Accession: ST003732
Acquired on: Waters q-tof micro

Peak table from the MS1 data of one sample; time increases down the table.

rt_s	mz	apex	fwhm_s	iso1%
466	869.683	1.4e3	2	-
467	937.804	6.6e3	4	61
467	721.509	3.2e3	17	-
467	901.728	9.7e3	2	58
467	942.828	6.3e3	3	50
467	917.704	4.9e3	2	62
467	787.685	1.5e3	2	-
467	941.812	2.4e3	5	-
468	1005.789	1.6e3	6	-
468	876.783	1.5e3	3	-
468	721.591	9.4e3	2	56
468	737.562	3.9e3	2	57
468	752.715	1.8e3	2	48
468	885.772	1.6e3	2	-
468	757.669	1.9e3	3	56
468	737.566	5.9e3	3	37
468	453.431	2.3e3	3	25
468	731.660	2.2e3	2	60
468	1016.848	1.4e3	7	39
469	695.577	1.0e4	2	53
469	711.549	3.9e3	3	-
469	978.840	2.6e3	4	-
469	988.839	1.6e3	4	-
469	731.649	1.4e3	3	-
469	576.512	1.4e3	2	-
469	1036.872	1.0e4	5	69
469	722.516	1.4e3	1	-
469	839.715	5.6e3	6	58
470	941.802	2.4e3	3	-
470	837.757	1.4e3	2	-
470	1060.870	3.9e3	1	74
470	855.687	3.2e3	6	62
470	895.705	2.3e3	4	-
470	1027.858	1.4e3	3	-
470	865.729	4.0e3	9	-
470	996.753	1.5e3	6	-
470	830.667	1.4e3	1	65
470	1021.776	1.4e3	4	-
470	813.698	4.5e3	3	51
470	829.676	2.3e3	2	-
470	979.872	2.1e3	1	-
471	971.749	1.1e4	7	73
471	1060.876	3.8e3	3	77
471	881.702	3.1e3	5	-
471	1032.848	2.5e3	2	-
471	916.812	3.0e3	3	52
471	850.770	1.9e3	2	-
471	991.846	7.3e3	6	79
471	888.791	5.4e3	14	43
471	787.679	1.9e3	2	-
471	708.516	1.5e3	3	-
471	980.845	1.4e3	3	-
471	936.808	2.9e3	7	83
471	880.778	2.3e3	4	-
471	830.693	1.4e3	2	-
471	782.726	7.1e3	3	48
472	742.652	7.2e3	2	49
472	1006.820	7.1e3	3	63
472	866.735	2.5e3	5	-
472	1032.838	4.3e3	3	65
472	973.755	3.3e3	7	-
472	980.858	2.3e3	6	-
472	882.702	2.0e3	4	-
472	823.766	1.9e3	2	-
472	881.770	1.5e3	2	-
472	868.694	2.4e3	4	-
472	983.804	1.7e3	6	-
472	954.837	4.6e3	4	-
472	822.761	1.8e3	2	-
473	962.822	2.6e3	7	-
473	932.768	2.4e3	1	-
473	999.768	1.6e3	6	-
473	604.538	2.1e3	2	40
473	825.695	1.5e3	3	78
473	997.765	4.1e3	7	-
473	1000.826	3.0e3	2	94
473	863.786	1.9e3	5	-
474	825.704	1.5e3	2	-
474	922.722	2.3e3	2	-
474	813.701	1.5e3	1	-
474	934.737	1.4e3	4	-
474	886.789	1.0e4	11	-
474	907.718	3.0e3	6	-
474	936.798	2.2e3	2	-
474	722.516	1.7e3	6	-
474	866.727	1.6e3	3	-
474	974.819	1.5e3	1	-
474	716.635	6.5e3	2	55
474	891.745	3.6e3	6	61
474	832.774	1.8e3	2	73
474	1006.801	1.4e3	2	-
474	722.591	1.4e3	2	-
474	911.775	1.4e3	2	-
475	737.561	2.5e3	3	-
475	1077.931	1.7e3	3	-
475	894.706	5.1e3	2	-
475	1023.773	2.3e3	4	63
475	974.811	1.5e3	1	-
475	811.720	1.5e3	3	-
475	827.698	1.5e3	2	-
